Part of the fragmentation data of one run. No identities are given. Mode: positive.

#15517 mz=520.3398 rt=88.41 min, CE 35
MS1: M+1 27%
[184.0784,17] / [502.3945,100]

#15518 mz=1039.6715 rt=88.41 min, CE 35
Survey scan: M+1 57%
[502.3637,28] / [503.3946,16] / [520.3693,100] / [521.3641,51] / [534.5215,6] / [535.4423,6] / [623.2393,12] / [624.3375,5]

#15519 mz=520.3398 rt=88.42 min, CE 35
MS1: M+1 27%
[184.0275,14] / [503.3981,100] / [504.4116,15]

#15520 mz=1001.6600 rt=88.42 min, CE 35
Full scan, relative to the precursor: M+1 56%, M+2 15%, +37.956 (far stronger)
[464.3903,23] / [482.4145,72] / [496.4211,7] / [502.4629,35] / [520.3877,100] / [534.3927,7] / [585.3987,9] / [623.3606,12] / [942.5084,5]

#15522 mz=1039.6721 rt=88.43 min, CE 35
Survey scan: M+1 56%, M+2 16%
[502.4073,37] / [520.3882,100] / [534.5206,7] / [623.2811,12]

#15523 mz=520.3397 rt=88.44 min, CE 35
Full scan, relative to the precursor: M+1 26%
[184.0489,16] / [502.4327,100]

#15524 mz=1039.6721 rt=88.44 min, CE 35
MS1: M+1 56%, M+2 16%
[502.4242,33] / [503.5385,10] / [520.3662,100] / [521.4447,33] / [534.4829,6] / [623.2828,10] / [624.3154,4]

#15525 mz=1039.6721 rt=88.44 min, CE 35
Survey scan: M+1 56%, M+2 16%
[502.4293,26] / [503.4633,32] / [504.5276,7] / [520.3730,90] / [521.3630,100] / [522.3664,26] / [534.4504,7] / [535.4021,10] / [623.3771,9] / [624.3901,12]

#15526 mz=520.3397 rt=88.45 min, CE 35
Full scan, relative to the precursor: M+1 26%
[183.9495,16] / [184.9971,6] / [502.5582,8] / [503.4875,87] / [504.4539,100]

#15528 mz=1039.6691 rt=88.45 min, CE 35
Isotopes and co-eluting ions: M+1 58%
[502.3941,34] / [503.4299,37] / [504.4650,6] / [520.4156,98] / [521.4017,100] / [522.4380,15] / [534.3928,8] / [535.3746,10] / [623.3099,7] / [624.3356,12] / [981.6779,4]

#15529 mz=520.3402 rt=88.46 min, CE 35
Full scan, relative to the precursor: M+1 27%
[183.9659,23] / [184.9705,10] / [186.0796,5] / [502.8519,11] / [503.4645,75] / [504.5108,100]

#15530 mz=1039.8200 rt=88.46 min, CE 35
[502.4228,37] / [520.3556,100] / [534.4435,7] / [623.3438,11]

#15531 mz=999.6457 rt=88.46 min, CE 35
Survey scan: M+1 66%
[464.4490,29] / [482.3837,68] / [502.4655,31] / [520.4446,100] / [534.3561,6] / [585.2467,10] / [623.3961,9] / [942.5750,5]

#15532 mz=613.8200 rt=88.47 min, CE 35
[405.6740,100]

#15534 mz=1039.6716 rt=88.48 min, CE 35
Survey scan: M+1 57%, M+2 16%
[502.4145,30] / [503.4412,32] / [520.3351,86] / [521.3986,100] / [522.3280,10] / [534.4006,6] / [535.4795,6] / [623.3174,8] / [624.2936,11]

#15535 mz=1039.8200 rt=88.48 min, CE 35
[502.4379,34] / [520.3804,100] / [534.4009,7] / [623.3382,12]

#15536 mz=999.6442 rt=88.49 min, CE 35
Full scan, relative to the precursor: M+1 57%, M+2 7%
[464.4266,19] / [482.3847,69] / [502.5052,27] / [520.3925,100] / [534.4224,5] / [585.3772,7] / [623.2817,10]

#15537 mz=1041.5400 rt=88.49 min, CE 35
[502.4269,29] / [503.5366,28] / [520.4912,100] / [521.4138,72] / [534.4773,5] / [535.4889,7] / [623.2927,9] / [624.2885,11]

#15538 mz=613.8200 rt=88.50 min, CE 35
[271.0889,47] / [351.2158,24] / [371.3051,98] / [567.2548,100] / [568.5164,29]

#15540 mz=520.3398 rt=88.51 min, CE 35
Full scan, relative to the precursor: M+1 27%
[184.0639,19] / [502.4433,100] / [503.5137,47]

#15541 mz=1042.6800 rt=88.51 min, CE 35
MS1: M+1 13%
[502.3580,18] / [503.4533,34] / [504.4460,23] / [505.4303,9] / [520.3939,57] / [521.3744,100] / [522.4127,87] / [523.4612,23] / [534.3464,5] / [535.4288,7] / [536.5361,6] / [623.4382,5] / [624.4561,12] / [625.4521,12]

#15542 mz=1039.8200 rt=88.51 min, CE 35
[502.4385,32] / [520.4032,100] / [534.3771,7] / [623.3061,10]

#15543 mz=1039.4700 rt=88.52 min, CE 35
[502.3882,34] / [520.3663,100] / [534.4838,6] / [623.2704,10]

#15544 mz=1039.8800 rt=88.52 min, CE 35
[502.4045,30] / [520.3495,100] / [534.3518,7] / [623.2554,11]

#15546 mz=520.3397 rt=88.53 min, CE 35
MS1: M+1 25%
[184.0341,23] / [502.4204,76] / [503.4174,100]

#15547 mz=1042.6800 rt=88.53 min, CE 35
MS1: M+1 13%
[502.3931,21] / [503.4631,24] / [504.4061,24] / [520.4280,59] / [521.3853,100] / [522.3734,64] / [523.4199,9] / [535.4315,8] / [623.2620,6] / [624.2913,8] / [625.2629,14]

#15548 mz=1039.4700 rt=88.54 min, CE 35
[502.4005,32] / [520.3618,100] / [534.4854,8] / [623.2844,10]

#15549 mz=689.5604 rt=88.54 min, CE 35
[197.4990,100]

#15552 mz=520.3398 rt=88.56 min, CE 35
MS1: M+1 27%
[183.9781,21] / [185.0564,5] / [502.4247,72] / [503.4700,100]

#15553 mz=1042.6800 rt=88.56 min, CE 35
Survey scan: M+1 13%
[502.3914,21] / [503.4275,35] / [504.4111,24] / [505.4360,10] / [520.4526,64] / [521.4094,100] / [522.3940,81] / [523.3940,25] / [535.4015,5] / [536.4587,6] / [624.3553,8] / [625.2342,9] / [626.3677,6]

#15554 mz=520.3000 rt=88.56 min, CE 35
[184.0109,18] / [502.4913,100]

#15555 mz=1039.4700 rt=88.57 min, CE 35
[502.3469,37] / [520.3761,100] / [534.4446,9] / [623.3705,12]

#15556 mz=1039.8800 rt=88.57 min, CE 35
[502.5297,37] / [520.4305,100] / [534.4747,8] / [623.3403,10]

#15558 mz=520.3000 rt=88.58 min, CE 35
[184.0800,18] / [502.5061,100]

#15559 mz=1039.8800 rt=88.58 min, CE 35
[502.5155,32] / [520.3785,100] / [534.4418,7] / [623.4425,10]

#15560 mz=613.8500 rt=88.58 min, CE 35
[157.7135,38] / [305.0314,14] / [596.4122,100]

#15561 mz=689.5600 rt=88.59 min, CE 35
[576.1625,64] / [671.6622,100]

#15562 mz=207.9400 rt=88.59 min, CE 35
[190.1361,100]

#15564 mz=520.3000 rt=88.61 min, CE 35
[184.0096,18] / [502.4076,100]

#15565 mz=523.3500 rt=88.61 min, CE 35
[184.1394,21] / [185.0994,5] / [186.0383,12] / [503.4246,7] / [504.5077,91] / [505.4499,100]

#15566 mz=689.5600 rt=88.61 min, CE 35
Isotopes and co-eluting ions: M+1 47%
[681.3350,100]

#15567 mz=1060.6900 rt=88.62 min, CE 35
[432.4976,15] / [477.4236,28] / [535.2930,29] / [536.6245,40] / [537.2983,20] / [627.3486,51] / [800.0057,100] / [800.9600,17] / [819.6381,34] / [1018.2046,12]

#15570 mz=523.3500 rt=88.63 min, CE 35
[184.0226,10] / [185.0443,5] / [504.4025,100] / [505.4069,15]

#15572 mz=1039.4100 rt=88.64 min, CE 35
[502.4268,35] / [520.3501,100] / [534.4361,5] / [623.3598,11]

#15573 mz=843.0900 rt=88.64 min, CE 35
[252.8508,100] / [470.1563,37] / [593.1965,16] / [838.8808,15]

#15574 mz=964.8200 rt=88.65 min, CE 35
[944.6673,100]

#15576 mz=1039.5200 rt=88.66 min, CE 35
[502.4173,31] / [520.3673,100] / [534.4568,6] / [623.2453,10]

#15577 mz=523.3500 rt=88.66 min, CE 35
[184.0182,10] / [185.2113,6] / [186.1431,6] / [503.2849,10] / [504.6132,38] / [505.5152,100]

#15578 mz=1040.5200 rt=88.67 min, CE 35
[502.4213,27] / [520.3553,100] / [521.3741,11] / [534.4147,6] / [623.3241,10]

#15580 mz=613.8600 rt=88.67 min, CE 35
[259.2802,16] / [441.3538,32] / [595.6848,100]

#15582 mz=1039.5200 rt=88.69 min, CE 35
[502.3972,37] / [520.3738,100] / [534.5126,7] / [623.3561,11]

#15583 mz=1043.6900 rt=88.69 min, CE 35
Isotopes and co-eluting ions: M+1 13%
[502.5811,10] / [503.4553,19] / [504.4583,42] / [505.4246,26] / [506.4203,10] / [520.5481,64] / [521.4451,84] / [522.3627,100] / [523.4466,85] / [524.5024,25] / [536.3932,15] / [537.5502,10] / [623.6835,8] / [626.3157,8]

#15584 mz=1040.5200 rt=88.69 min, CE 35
[502.4152,31] / [520.3640,100] / [521.4484,9] / [534.4556,7] / [623.2722,12]

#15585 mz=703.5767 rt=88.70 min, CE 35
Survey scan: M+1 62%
[364.2217,8] / [365.4468,7] / [578.6919,6] / [626.5226,17] / [685.5645,100]

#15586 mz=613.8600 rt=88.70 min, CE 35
[264.3578,100] / [287.7148,57] / [492.5109,57]

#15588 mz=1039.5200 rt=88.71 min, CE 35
[502.3598,35] / [520.3716,100] / [534.4929,7] / [623.3168,13]

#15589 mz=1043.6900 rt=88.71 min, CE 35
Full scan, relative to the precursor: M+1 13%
[502.4358,16] / [503.4468,34] / [504.4186,19] / [505.3852,14] / [506.5662,9] / [520.5945,24] / [521.5259,72] / [522.4347,100] / [523.4407,58] / [524.5212,36] / [535.7964,14] / [536.6748,9] / [625.3883,6] / [626.6569,7]

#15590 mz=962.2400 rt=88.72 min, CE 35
[712.0538,100]

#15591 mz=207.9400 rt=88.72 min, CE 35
[166.1706,23] / [179.9785,100]

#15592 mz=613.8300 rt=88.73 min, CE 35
[317.2555,100] / [550.7972,36] / [596.3890,51]

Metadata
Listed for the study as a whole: food metagenome, blank sample
Instrument: LTQ-FT (Thermo Fisher Scientific)
Run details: organism: food metagenome; food: Bread
Study: Untargeted metabolome analysis of foods using LC-MS (1)
Repository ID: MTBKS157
